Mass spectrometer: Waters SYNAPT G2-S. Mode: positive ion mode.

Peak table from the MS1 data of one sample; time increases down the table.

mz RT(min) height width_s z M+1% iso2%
199.178 0.16 1.4e2 11 - - -
397.998 0.21 2.2e2 11 - - -
206.917 0.21 1.3e2 12 - - -
136.933 0.28 4.6e2 9 - - -
138.989 0.28 3.8e2 12 - - -
116.976 0.28 2.4e2 10 - - -
260.889 0.28 2.3e2 5 - - -
193.907 0.28 2.3e2 22 - - -
167.916 0.28 2.1e2 30 - - -
210.931 0.28 1.9e2 11 - - -
183.921 0.28 1.8e2 10 - - -
309.936 0.28 1.3e2 18 - - -
125.972 0.28 1.1e2 7 - - -
412.764 0.30 2.4e2 29 - - -
154.990 0.30 1.4e2 16 - - -
183.111 0.32 2.6e2 16 - - -
130.008 0.32 1.5e2 15 - - -
309.933 0.32 1.4e2 11 - - -
151.924 0.35 3.6e2 11 - - -
142.961 0.35 2.3e2 13 - - -
245.889 0.35 1.3e2 7 - - -
114.947 0.35 1.3e2 15 - - -
453.785 0.36 2.1e2 9 - - -
624.630 0.38 3.0e2 6 - - -
183.115 0.38 2.4e2 9 - - -
156.042 0.38 2.3e2 18 - - -
250.952 0.38 1.6e2 20 - - -
215.862 0.38 1.3e2 11 - - -
189.938 0.42 3.0e2 10 - - -
191.142 0.42 2.4e2 10 - - -
248.864 0.42 2.1e2 6 - - -
118.087 0.42 1.4e2 11 - - -
262.855 0.46 4.1e2 10 - - -
158.961 0.46 2.2e2 9 - - -
261.903 0.46 1.9e2 10 - - -
260.884 0.46 1.2e2 8 - - -
184.885 0.48 2.5e2 21 - - -
318.787 0.48 2.2e2 8 - - -
234.863 0.48 2.0e2 17 - - -
140.069 0.48 1.5e2 33 - - -
254.891 0.48 1.2e2 5 - - -
189.934 0.50 1.5e2 10 - - -
277.875 0.50 1.5e2 12 - - -
267.851 0.50 1.2e2 8 - - -
98.984 0.50 1.0e2 9 - - -
242.883 0.52 2.3e2 17 - - -
249.886 0.55 2.7e2 11 - - -
143.957 0.55 2.3e2 3 - - -
103.955 0.55 2.1e2 15 - - -
90.904 0.55 1.4e2 12 - - -
98.969 0.56 3.1e2 17 - - -
191.919 0.56 2.0e2 11 - - -
736.137 0.56 1.3e2 26 - - -
235.867 0.56 9.0e1 12 - - -
209.927 0.58 4.8e2 43 - - -
295.833 0.58 2.6e2 15 - - -
347.820 0.58 1.6e2 12 - - -
138.963 0.58 1.4e2 10 - - -
126.986 0.58 1.4e2 22 - - -
219.897 0.60 1.8e2 24 - - -
269.911 0.60 1.4e2 6 - - -
413.264 0.62 3.0e2 10 - - -
194.938 0.62 1.5e2 10 - - -
170.980 0.62 1.5e2 10 - - -
102.954 0.62 1.4e2 29 - - -
112.052 0.62 1.2e2 10 - - -
260.888 0.62 1.0e2 11 - - -
260.935 0.63 1.1e2 7 - - -
236.939 0.67 2.8e2 10 - - -
170.977 0.67 2.2e2 9 - - -
309.852 0.67 1.5e2 12 - - -
130.007 0.67 1.1e2 20 - - -
189.937 0.69 2.0e2 32 - - -
103.955 0.69 1.9e2 17 - - -
216.872 0.69 1.2e2 9 - - -
429.238 0.69 1.1e2 10 - - -
104.009 0.70 3.9e2 12 - - -
109.969 0.70 2.0e2 21 - - -
183.112 0.72 2.9e2 13 - - -
130.967 0.72 2.5e2 21 - - -
347.813 0.72 2.3e2 7 - - -
303.883 0.72 1.3e2 13 - - -
247.861 0.72 1.1e2 13 - - -
345.820 0.72 1.1e2 9 - - -
192.942 0.73 3.9e2 13 - - -
141.934 0.73 1.9e2 10 - - -
222.957 0.73 1.7e2 15 - - -
158.003 0.73 1.0e2 4 - - -
259.893 0.75 2.7e2 23 - - -
112.954 0.76 2.9e2 6 - - -
192.947 0.78 4.7e2 18 - - -
98.969 0.78 3.4e2 17 - - -
247.888 0.78 3.0e2 23 - - -
161.012 0.78 2.0e2 29 - - -
118.085 0.78 2.0e2 7 - - -
150.915 0.78 1.8e2 22 - - -
208.943 0.78 1.7e2 19 - - -
177.958 0.78 1.6e2 22 - - -
114.984 0.78 7.5e1 12 - - -
114.967 0.79 3.9e2 11 - - -
98.985 0.79 2.0e2 20 - - -
223.905 0.79 1.7e2 13 - - -
260.885 0.79 1.2e2 11 - - -
232.889 0.79 8.2e1 8 - - -
219.934 0.81 1.8e2 32 - - -
90.976 0.81 1.0e2 10 - - -
277.876 0.82 2.4e2 10 - - -
210.933 0.82 1.5e2 6 - - -
166.959 0.82 1.4e2 10 - - -
239.887 0.84 1.7e2 12 - - -
134.942 0.84 1.6e2 13 - - -
217.861 0.89 4.0e2 10 - - -
190.939 0.89 1.7e2 10 - - -
185.894 0.89 1.3e2 15 - - -
86.953 0.90 2.8e2 8 - - -
153.911 0.90 2.0e2 17 - - -
236.936 0.90 1.8e2 10 - - -
191.142 0.90 1.8e2 13 - - -
234.861 0.90 9.3e1 18 - - -
137.964 0.92 4.4e2 24 - - -
126.987 0.92 2.4e2 19 - - -
307.859 0.92 2.0e2 25 - - -
122.059 0.92 1.5e2 10 - - -
191.918 0.92 1.5e2 13 - - -
280.871 0.92 1.3e2 11 - - -
192.938 0.94 2.7e2 11 - - -
161.013 0.94 2.5e2 18 - - -
143.959 0.94 2.0e2 11 - - -
244.867 0.94 1.9e2 11 - - -
73.938 0.94 1.6e2 23 - - -
347.809 0.94 9.5e1 6 - - -
258.887 0.95 4.6e2 14 - - -
175.919 0.95 3.3e2 8 - - -
96.972 0.95 2.7e2 7 - - -
140.961 0.95 2.3e2 8 - - -
170.976 0.95 2.3e2 5 - - -
186.900 0.95 2.2e2 5 - - -
142.960 0.95 1.9e2 10 - - -
176.985 0.95 1.5e2 12 - - -
309.936 0.95 1.3e2 6 - - -
68.982 0.95 1.1e2 5 - - -
214.911 0.97 5.2e2 7 - - -
141.983 0.97 4.5e2 20 - - -
110.008 0.97 3.6e2 8 - - -
152.903 0.97 1.5e2 42 - - -
232.888 0.97 9.9e1 6 - - -
140.972 0.97 9.5e1 9 - - -
157.170 0.99 5.6e2 5 - - -
125.986 0.99 2.3e2 18 - - -
363.789 0.99 2.2e2 18 - - -
112.969 0.99 1.7e2 13 - - -
302.816 0.99 1.5e2 15 - - -
258.855 0.99 1.1e2 11 - - -
130.007 0.99 1.1e2 11 - - -
140.143 1.01 2.3e2 6 - - -
112.973 1.01 1.4e2 12 - - -
140.996 1.01 1.3e2 10 - - -
228.892 1.01 6.8e1 6 - - -
156.041 1.03 2.9e2 5 - - -
191.143 1.03 2.7e2 16 - - -
105.962 1.03 1.5e2 7 - - -
127.955 1.03 9.2e1 17 - - -
99.969 1.04 4.5e2 12 - - -
347.817 1.04 3.2e2 3 - - -
201.889 1.04 2.3e2 13 - - -
248.862 1.04 1.6e2 18 - - -
277.880 1.04 1.5e2 10 - - -
138.963 1.04 1.3e2 32 - - -
275.874 1.04 1.3e2 9 - - -
174.931 1.04 8.6e1 9 - - -
218.868 1.06 2.7e2 11 - - -
241.880 1.06 2.6e2 6 - - -
133.928 1.06 2.3e2 12 - - -
135.993 1.06 1.9e2 10 - - -
429.239 1.06 1.9e2 5 - - -
256.890 1.06 1.6e2 11 - - -
114.948 1.06 1.2e2 9 - - -
408.787 1.06 1.2e2 13 - - -
186.897 1.06 9.9e1 12 - - -
115.964 1.06 9.3e1 14 - - -
179.916 1.09 3.7e2 5 - - -
98.971 1.09 3.3e2 10 - - -
173.869 1.09 2.5e2 11 - - -
173.078 1.09 2.3e2 9 - - -
236.938 1.09 2.1e2 10 - - -
140.991 1.09 1.7e2 10 - - -
93.974 1.09 1.0e2 9 - - -
184.885 1.11 3.2e2 6 - - -
149.023 1.11 2.4e2 19 - - -
275.885 1.11 1.9e2 17 - - -
105.034 1.11 1.8e2 7 - - -
331.846 1.11 8.6e1 9 - - -
373.810 1.11 7.3e1 10 - - -
127.979 1.13 6.4e2 13 - - -
213.889 1.13 2.7e2 6 - - -
223.906 1.13 1.4e2 17 - - -
249.884 1.13 1.4e2 16 - - -
152.978 1.13 1.0e2 9 - - -
152.057 1.14 1.2e2 13 - - -
202.893 1.16 1.9e2 16 - - -
154.986 1.16 1.6e2 17 - - -
790.336 1.16 1.6e2 10 - - -
413.262 1.16 9.9e1 7 - - -
158.961 1.17 1.8e2 23 - - -
250.950 1.17 1.7e2 6 - - -
347.816 1.17 1.5e2 4 - - -
259.894 1.17 1.2e2 9 - - -
186.901 1.17 1.0e2 7 - - -
209.978 1.17 1.0e2 12 - - -
234.937 1.17 8.8e1 6 - - -
218.866 1.19 4.2e2 4 - - -
233.911 1.19 1.6e2 5 - - -
179.062 1.19 1.3e2 12 - - -
168.954 1.19 1.3e2 8 - - -
235.168 1.19 1.0e2 15 - - -
98.984 1.21 2.3e2 8 - - -
318.792 1.21 1.5e2 24 - - -
249.887 1.21 1.2e2 5 - - -
111.968 1.22 4.1e2 18 - - -
143.959 1.22 2.2e2 13 - - -
262.857 1.22 2.2e2 9 - - -
328.874 1.22 1.4e2 9 - - -
114.966 1.24 5.1e2 26 - - -
92.966 1.24 1.4e2 18 - - -
161.097 1.24 1.4e2 11 - - -
109.971 1.24 1.3e2 7 - - -
112.966 1.24 8.3e1 9 - - -
192.948 1.25 4.6e2 14 - - -
131.930 1.25 3.5e2 9 - - -
176.982 1.30 2.4e2 12 - - -
296.905 1.30 1.5e2 13 - - -
210.929 1.30 1.2e2 10 - - -
336.860 1.30 1.2e2 9 - - -
278.831 1.30 1.0e2 6 - - -
171.148 1.32 4.0e2 9 - - -
140.996 1.32 1.5e2 8 - - -
109.968 1.33 1.4e2 9 - - -
152.978 1.33 1.3e2 12 - - -
173.077 1.33 1.2e2 5 - - -
179.915 1.35 2.0e2 12 - - -
295.833 1.35 1.5e2 16 - - -
101.940 1.35 1.5e2 23 - - -
263.899 1.35 9.7e1 11 - - -
102.955 1.35 9.5e1 7 - - -
218.927 1.37 2.6e2 28 - - -
214.917 1.37 2.2e2 7 - - -
130.007 1.37 1.6e2 12 - - -
269.916 1.37 1.5e2 8 - - -
208.943 1.37 1.0e2 8 - - -
285.878 1.37 9.1e1 16 - - -
166.958 1.38 3.3e2 8 - - -
201.885 1.38 2.3e2 8 - - -
190.934 1.38 2.1e2 5 - - -
624.628 1.38 1.5e2 15 - - -
262.854 1.38 1.5e2 10 - - -
245.894 1.38 8.6e1 13 - - -
172.978 1.40 3.8e2 7 - - -
115.964 1.40 1.4e2 13 - - -
349.816 1.40 7.9e1 13 - - -
195.911 1.42 5.8e2 36 - - -
142.960 1.42 2.6e2 5 - - -
154.982 1.42 1.9e2 30 - - -
140.962 1.42 1.7e2 8 - - -
736.140 1.42 1.6e2 13 - - -
209.979 1.42 1.6e2 6 - - -
133.927 1.43 2.3e2 12 - - -
103.955 1.43 1.9e2 25 - - -
161.012 1.43 1.7e2 12 - - -
118.085 1.43 1.6e2 9 - - -
170.975 1.43 1.4e2 7 - - -
126.971 1.45 4.9e2 11 - - -
219.896 1.45 1.8e2 8 - - -
122.060 1.45 1.5e2 10 - - -
111.984 1.45 1.0e2 18 - - -
160.964 1.45 7.5e1 8 - - -
104.008 1.46 3.9e2 13 - - -
190.931 1.46 2.2e2 8 - - -
105.033 1.46 1.9e2 6 - - -
112.971 1.46 1.4e2 24 - - -
127.979 1.50 4.8e2 11 - - -
114.947 1.50 1.8e2 13 - - -
248.863 1.50 1.4e2 9 - - -
96.972 1.50 1.3e2 14 - - -
182.027 1.50 1.1e2 21 - - -
303.883 1.50 1.1e2 9 - - -
167.916 1.50 1.0e2 10 - - -
241.884 1.51 4.6e2 18 - - -
134.942 1.51 1.9e2 8 - - -
229.858 1.51 1.4e2 14 - - -
219.053 1.51 1.2e2 10 - - -
179.929 1.53 1.5e2 10 - - -
140.994 1.56 2.0e2 10 - - -
192.934 1.56 1.5e2 6 - - -
408.786 1.56 1.2e2 7 - - -
218.866 1.58 2.8e2 4 - - -
275.886 1.58 2.0e2 14 - - -
247.890 1.58 1.9e2 13 - - -
184.994 1.58 1.7e2 7 - - -
290.855 1.58 1.6e2 4 - - -
194.952 1.58 1.3e2 13 - - -
202.895 1.58 1.2e2 17 - - -
209.979 1.58 9.7e1 11 - - -
246.860 1.59 4.9e2 11 - - -
98.970 1.59 3.0e2 12 - - -
279.863 1.59 2.9e2 12 - - -
307.858 1.59 2.1e2 19 - - -
194.935 1.59 1.8e2 13 - - -
250.954 1.59 1.4e2 12 - - -
395.672 1.59 1.2e2 7 - - -
197.127 1.61 2.7e2 3 - - -
222.959 1.61 2.6e2 4 - - -
114.971 1.61 2.4e2 8 - - -
210.930 1.61 1.3e2 7 - - -
209.926 1.62 5.1e2 9 - - -
168.954 1.62 1.7e2 9 - - -
186.900 1.62 1.5e2 4 - - -
183.921 1.62 1.4e2 22 - - -
158.974 1.62 1.4e2 6 - - -
101.940 1.62 1.2e2 34 - - -
261.901 1.62 1.1e2 9 - - -
396.794 1.62 7.9e1 7 - - -
192.941 1.64 2.0e2 4 - - -
114.984 1.64 1.9e2 13 - - -
429.237 1.64 1.7e2 12 - - -
161.097 1.64 1.1e2 5 - - -
142.987 1.64 7.7e1 11 - - -
193.906 1.65 3.2e2 9 - - -
348.069 1.65 2.4e2 5 - - -
201.863 1.65 1.5e2 13 - - -
138.990 1.65 7.9e1 7 - - -
55.934 1.65 6.7e1 8 - - -
190.935 1.67 2.8e2 12 - - -
275.874 1.67 2.5e2 7 - - -
153.912 1.67 1.8e2 10 - - -
141.935 1.67 1.7e2 7 - - -
392.812 1.67 1.3e2 13 - - -
140.960 1.67 9.2e1 14 - - -
275.890 1.67 7.3e1 8 - - -
88.981 1.67 5.8e1 9 - - -
624.635 1.68 1.6e2 12 - - -
413.266 1.68 1.5e2 10 - - -
155.974 1.72 1.8e2 46 - - -
125.986 1.73 2.2e2 14 - - -
152.903 1.73 1.6e2 25 - - -
219.895 1.73 1.3e2 11 - - -
135.992 1.73 1.2e2 22 - - -
93.975 1.73 1.1e2 10 - - -
114.967 1.75 2.2e2 4 - - -
363.789 1.75 2.0e2 4 - - -
223.907 1.75 1.4e2 7 - - -
179.918 1.76 2.3e2 11 - - -
191.141 1.76 1.4e2 9 - - -
309.936 1.76 1.1e2 11 - - -
736.130 1.76 1.1e2 6 - - -
260.938 1.76 9.6e1 10 - - -
217.861 1.78 2.4e2 9 - - -
142.967 1.78 2.4e2 11 - - -
179.925 1.79 2.5e2 8 - - -
171.148 1.79 2.5e2 19 - - -
219.934 1.79 2.1e2 25 - - -
242.887 1.79 1.8e2 20 - - -
209.982 1.79 1.5e2 10 - - -
220.932 1.79 1.3e2 9 - - -
270.884 1.79 1.3e2 6 - - -
161.011 1.79 1.1e2 19 - - -
244.867 1.79 9.2e1 15 - - -
195.932 1.81 2.0e2 10 - - -
347.815 1.81 1.5e2 14 - - -
154.982 1.81 1.3e2 4 - - -
122.060 1.81 9.8e1 13 - - -
213.889 1.82 3.2e2 21 - - -
262.858 1.82 1.8e2 27 - - -
163.039 1.82 1.6e2 12 - - -
133.928 1.82 1.0e2 4 - - -
179.062 1.82 1.0e2 13 - - -
170.977 1.84 2.8e2 4 - - -
126.986 1.84 2.5e2 9 - - -
413.259 1.84 2.0e2 8 - - -
309.851 1.84 1.7e2 8 - - -
138.968 1.84 1.6e2 5 - - -
168.954 1.84 1.4e2 10 - - -
250.952 1.84 1.2e2 10 - - -
127.956 1.85 1.2e2 15 - - -
130.007 1.85 1.1e2 8 - - -
194.932 1.86 1.7e2 12 - - -
348.070 1.86 1.3e2 13 - - -
272.875 1.86 1.3e2 7 - - -
396.787 1.86 1.1e2 15 - - -
142.959 1.88 2.2e2 16 - - -
156.040 1.88 1.8e2 10 - - -
112.955 1.88 1.4e2 19 - - -
182.985 1.88 1.2e2 9 - - -
182.961 1.92 3.7e2 7 - - -
139.963 1.92 3.1e2 6 - - -
103.956 1.92 1.5e2 14 - - -
347.817 1.92 1.5e2 7 - - -
140.960 1.92 1.1e2 8 - - -
173.929 1.92 1.1e2 13 - - -
144.981 1.92 1.1e2 10 - - -
156.889 1.92 8.5e1 12 - - -
